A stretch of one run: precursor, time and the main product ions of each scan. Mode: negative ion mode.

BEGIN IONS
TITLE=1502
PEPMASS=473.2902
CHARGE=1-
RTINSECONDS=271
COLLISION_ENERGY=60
61.987 5
73.028 5
79.956 18
96.959 100
220.857 4
END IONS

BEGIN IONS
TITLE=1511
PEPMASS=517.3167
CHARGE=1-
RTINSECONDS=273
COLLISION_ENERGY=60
61.987 100
96.958 39
112.990 15
146.933 16
195.981 15
203.253 16
225.037 19
368.179 19
END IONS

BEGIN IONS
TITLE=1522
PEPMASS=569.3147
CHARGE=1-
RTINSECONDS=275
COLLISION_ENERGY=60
61.987 12
79.956 17
80.964 6
83.048 6
95.951 4
96.959 100
END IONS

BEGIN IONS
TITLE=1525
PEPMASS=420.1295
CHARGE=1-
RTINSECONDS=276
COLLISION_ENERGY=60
61.987 100
END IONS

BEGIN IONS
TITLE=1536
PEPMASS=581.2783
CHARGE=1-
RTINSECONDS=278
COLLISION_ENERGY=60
61.987 8
79.956 44
80.964 8
95.951 13
96.959 100
117.033 6
END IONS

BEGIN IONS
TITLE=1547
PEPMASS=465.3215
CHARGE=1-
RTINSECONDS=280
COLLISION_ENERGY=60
56.980 15
57.033 17
61.035 13
61.987 100
69.033 22
78.957 24
79.956 38
96.959 22
113.867 20
465.325 32
END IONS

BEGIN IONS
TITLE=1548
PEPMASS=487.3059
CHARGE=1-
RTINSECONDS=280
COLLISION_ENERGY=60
61.987 27
79.956 17
80.963 9
96.959 100
168.003 6
219.118 8
422.036 7
447.817 8
END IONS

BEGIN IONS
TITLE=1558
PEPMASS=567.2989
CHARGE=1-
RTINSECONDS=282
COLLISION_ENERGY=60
61.987 13
79.956 64
80.964 5
95.951 23
96.959 100
END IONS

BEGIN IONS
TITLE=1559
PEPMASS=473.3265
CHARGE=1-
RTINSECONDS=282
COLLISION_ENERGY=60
77.885 19
96.958 100
103.075 20
239.887 21
END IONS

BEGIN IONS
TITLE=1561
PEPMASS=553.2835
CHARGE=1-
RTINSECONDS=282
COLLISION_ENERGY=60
61.987 12
79.956 23
95.951 13
96.959 100
END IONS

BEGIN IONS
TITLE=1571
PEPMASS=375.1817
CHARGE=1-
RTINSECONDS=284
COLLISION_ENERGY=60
79.956 100
80.964 28
115.008 12
137.070 11
169.841 12
END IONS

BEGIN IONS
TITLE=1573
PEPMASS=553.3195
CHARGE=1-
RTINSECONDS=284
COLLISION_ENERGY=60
61.987 6
79.956 26
95.951 19
96.959 100
END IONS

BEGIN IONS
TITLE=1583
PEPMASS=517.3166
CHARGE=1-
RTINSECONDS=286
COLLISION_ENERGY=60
54.946 54
61.987 100
96.959 57
237.919 65
401.330 61
454.790 80
490.235 86
END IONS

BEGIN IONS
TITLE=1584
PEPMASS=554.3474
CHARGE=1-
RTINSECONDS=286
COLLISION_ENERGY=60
61.987 19
72.008 6
79.956 26
93.033 7
95.951 11
96.959 100
102.086 4
107.049 7
119.049 24
180.065 5
252.267 4
259.923 5
534.958 4
END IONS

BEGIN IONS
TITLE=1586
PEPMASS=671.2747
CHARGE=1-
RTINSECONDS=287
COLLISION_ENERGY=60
67.079 5
79.956 7
80.964 100
97.095 5
321.081 8
382.650 6
END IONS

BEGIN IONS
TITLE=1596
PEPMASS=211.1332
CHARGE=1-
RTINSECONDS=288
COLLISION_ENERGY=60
53.589 16
61.987 25
74.699 19
92.342 100
107.852 19
117.722 23
137.347 19
188.863 26
193.339 20
END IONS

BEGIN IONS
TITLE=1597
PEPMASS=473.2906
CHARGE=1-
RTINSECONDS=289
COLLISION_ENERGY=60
79.955 80
85.985 59
96.959 100
303.922 68
356.442 66
END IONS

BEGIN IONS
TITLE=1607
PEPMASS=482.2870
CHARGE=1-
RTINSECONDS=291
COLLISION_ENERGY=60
61.987 100
79.956 7
96.959 9
203.105 5
361.995 4
426.717 6
END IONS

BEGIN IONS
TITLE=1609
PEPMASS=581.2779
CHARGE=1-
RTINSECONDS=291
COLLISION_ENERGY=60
61.987 18
62.030 10
79.956 52
96.959 100
153.971 10
221.904 10
504.489 18
555.924 12
END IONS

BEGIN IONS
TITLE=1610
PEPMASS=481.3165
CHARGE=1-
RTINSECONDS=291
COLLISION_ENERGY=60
61.987 100
79.956 16
96.958 13
159.952 9
163.985 9
229.825 8
241.252 10
280.084 9
431.382 8
END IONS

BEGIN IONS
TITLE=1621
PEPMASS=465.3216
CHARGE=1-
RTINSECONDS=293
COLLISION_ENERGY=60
79.956 100
96.959 71
144.990 54
196.834 63
END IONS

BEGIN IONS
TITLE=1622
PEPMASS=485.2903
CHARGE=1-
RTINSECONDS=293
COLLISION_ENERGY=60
57.935 54
61.987 91
83.049 52
96.959 100
136.908 53
148.191 45
END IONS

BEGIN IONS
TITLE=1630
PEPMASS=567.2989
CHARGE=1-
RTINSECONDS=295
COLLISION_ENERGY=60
61.987 33
79.956 72
80.030 5
80.963 7
95.951 24
96.959 100
132.065 6
519.126 5
END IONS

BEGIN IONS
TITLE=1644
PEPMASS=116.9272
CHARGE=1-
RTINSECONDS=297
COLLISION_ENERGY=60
99.924 100
100.924 12
116.927 15
END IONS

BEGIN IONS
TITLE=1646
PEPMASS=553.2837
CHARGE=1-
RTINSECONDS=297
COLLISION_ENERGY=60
61.987 26
79.956 20
95.951 16
96.959 100
210.065 5
329.410 5
435.353 4
END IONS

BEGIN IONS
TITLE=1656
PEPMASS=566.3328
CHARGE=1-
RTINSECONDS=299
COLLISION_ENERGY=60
61.987 100
79.956 14
96.959 14
END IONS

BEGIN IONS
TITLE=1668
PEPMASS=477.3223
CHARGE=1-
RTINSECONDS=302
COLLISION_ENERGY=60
61.987 88
139.876 68
167.885 61
208.169 100
327.911 79
352.278 78
END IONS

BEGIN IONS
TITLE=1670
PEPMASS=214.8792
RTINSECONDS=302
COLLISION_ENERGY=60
61.987 54
122.893 100
144.008 5
END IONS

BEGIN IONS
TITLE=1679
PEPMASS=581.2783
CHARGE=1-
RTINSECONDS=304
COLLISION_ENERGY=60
57.927 10
61.987 24
79.956 96
80.964 16
96.959 100
158.986 13
300.132 15
354.889 12
566.066 13
END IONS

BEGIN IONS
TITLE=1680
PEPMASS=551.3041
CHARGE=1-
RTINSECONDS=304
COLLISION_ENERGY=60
61.987 19
79.956 100
95.951 19
96.959 73
120.974 10
269.254 11
300.052 8
313.267 10
422.802 11
504.428 11
521.098 10
END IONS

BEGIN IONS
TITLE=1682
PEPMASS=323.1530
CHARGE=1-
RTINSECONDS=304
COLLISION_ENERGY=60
52.940 4
70.006 4
79.956 12
82.976 5
96.959 100
218.771 5
END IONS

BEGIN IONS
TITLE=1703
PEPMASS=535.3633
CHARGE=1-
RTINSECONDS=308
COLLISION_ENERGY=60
61.987 43
71.237 14
86.131 20
92.344 100
130.286 17
140.507 18
164.239 15
199.995 18
215.438 17
END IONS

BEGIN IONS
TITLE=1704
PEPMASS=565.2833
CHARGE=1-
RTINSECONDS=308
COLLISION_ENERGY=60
61.987 11
79.956 100
95.951 9
96.959 71
END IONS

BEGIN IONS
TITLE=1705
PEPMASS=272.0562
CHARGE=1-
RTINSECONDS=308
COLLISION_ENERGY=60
67.017 4
69.033 5
91.017 32
92.049 100
108.020 19
END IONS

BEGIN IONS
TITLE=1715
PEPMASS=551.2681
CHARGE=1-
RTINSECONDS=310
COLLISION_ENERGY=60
61.987 24
79.956 100
80.964 7
83.049 13
95.951 43
96.959 66
163.005 11
429.841 6
END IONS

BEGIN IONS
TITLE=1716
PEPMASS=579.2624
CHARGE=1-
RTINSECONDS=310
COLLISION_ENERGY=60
61.987 6
79.956 100
83.049 20
95.951 34
96.959 38
163.006 6
463.668 5
END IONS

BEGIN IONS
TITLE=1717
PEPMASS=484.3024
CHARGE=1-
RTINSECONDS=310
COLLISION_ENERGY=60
61.987 100
END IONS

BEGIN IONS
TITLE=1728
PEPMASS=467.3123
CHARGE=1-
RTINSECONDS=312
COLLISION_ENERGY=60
57.033 88
58.028 100
61.987 7
64.932 8
83.060 16
376.889 10
END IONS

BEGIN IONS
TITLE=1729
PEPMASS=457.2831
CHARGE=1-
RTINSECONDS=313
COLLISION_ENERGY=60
58.913 81
78.925 77
385.410 92
414.078 100
END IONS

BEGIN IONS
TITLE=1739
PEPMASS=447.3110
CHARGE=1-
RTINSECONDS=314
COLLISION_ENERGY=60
55.921 65
62.838 63
63.739 76
71.646 69
80.273 68
80.650 74
92.343 100
307.594 70
319.724 73
END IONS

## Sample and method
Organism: Rattus norvegicus
Instrument: Thermo Q Exactive Orbitrap
Health: CCl4-induced liver fibrosis
Material: feces
Dose: 0.315 g/kg body weight
Time: 2 weeks
Treatment: Rhododendron molle extract
Run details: concentration: 0.315g/kg (body weight)
Dataset: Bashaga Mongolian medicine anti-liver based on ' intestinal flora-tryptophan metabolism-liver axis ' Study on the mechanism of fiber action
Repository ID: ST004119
